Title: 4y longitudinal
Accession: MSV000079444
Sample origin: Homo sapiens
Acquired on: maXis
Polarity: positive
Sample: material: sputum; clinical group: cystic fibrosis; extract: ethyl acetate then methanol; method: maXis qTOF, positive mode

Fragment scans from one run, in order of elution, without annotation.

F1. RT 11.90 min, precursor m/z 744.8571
strong (>30%): 158.967 159.034 184.073 200.956 226.954 264.921 270.977 336.927 339.294 362.938 401.938 404.922 469.924 472.905 474.943 540.891 540.898 562.341 606.552 610.927 676.883 742.585

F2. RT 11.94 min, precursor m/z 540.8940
strong (>30%): 135.002 200.953
medium (5-30%): 129.987 130.988 133.982 158.963 202.960 221.974 222.974 226.953 243.939 254.283 265.962 270.983 271.984 283.288 293.212 297.202 427.098 435.244 538.294 538.596

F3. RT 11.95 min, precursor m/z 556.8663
strong (>30%): 135.079 145.019 158.962 197.075 216.929 217.079 226.950 274.949 284.915 330.895 554.461 554.881
medium (5-30%): 108.083 118.973 137.061 162.943 203.065 218.933 254.279 318.131 529.474 553.602

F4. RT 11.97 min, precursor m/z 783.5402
strong (>30%): 223.087 226.952 265.972 361.907 362.923 375.943 430.926 446.926 465.205 472.898 576.923 608.889 642.822 647.560 648.561 651.866
medium (5-30%): 158.966 440.950 640.090 644.600 651.327 708.831

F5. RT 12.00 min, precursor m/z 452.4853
strong (>30%): 452.485
medium (5-30%): 90.977 134.998 178.056 179.032 206.131 226.950 228.227 240.168 242.053 247.060 251.093 273.068 284.294 312.314 315.188 323.159 363.211 371.181 381.182 413.257 432.363

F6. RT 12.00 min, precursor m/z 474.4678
strong (>30%): 135.004 159.974 200.953 269.995 474.469
medium (5-30%): 116.052 132.966 132.989 136.006 146.983 163.019 191.017 194.083 211.095 218.925 226.950 273.114 337.102 340.351 417.252 442.280 472.332

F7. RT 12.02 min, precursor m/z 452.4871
strong (>30%): 256.264 452.489
medium (5-30%): 90.977 140.145 141.962 158.969 200.098 200.952 201.212 213.796 215.020 219.107 226.947 228.239 300.340 301.171 317.173 330.126 349.167 371.162 385.179

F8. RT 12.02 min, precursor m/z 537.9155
strong (>30%): 129.988 198.976 200.952 216.933 226.952 242.945 253.128 265.965 281.295 282.318 286.308 299.314 336.930 400.197 492.548
medium (5-30%): 90.979 158.967 197.981 254.288 282.284 409.153 441.226

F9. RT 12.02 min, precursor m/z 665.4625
strong (>30%): 226.955
medium (5-30%): 132.987 200.956 265.958 283.268 284.950 300.909 326.890 327.096 332.891 336.932 362.925 396.943 420.882 430.916 438.876 472.916 490.836 497.592 556.847 642.792 662.745

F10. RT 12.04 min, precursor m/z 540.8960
strong (>30%): 135.004 200.951 538.591
medium (5-30%): 129.988 158.965 173.111 226.951 243.942 244.888 265.957 265.982 266.963 268.947 270.976 282.278 282.315 305.247 339.023 366.903 412.836 490.840 495.530

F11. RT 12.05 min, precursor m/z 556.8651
strong (>30%): 129.993 158.963 200.950 216.929 226.952 230.931
medium (5-30%): 132.984 135.005 160.035 162.943 197.078 218.916 239.970 241.920 254.282 291.059 341.111 376.893 453.840 481.520 506.295 554.412

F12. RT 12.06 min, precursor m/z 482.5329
strong (>30%): 482.532
medium (5-30%): 129.993 135.000 150.129 190.929 191.072 202.207 226.257 226.956 254.287 255.291 258.278 265.962 269.309 286.301 286.328 300.909 325.151 450.268 464.522 465.520 480.525
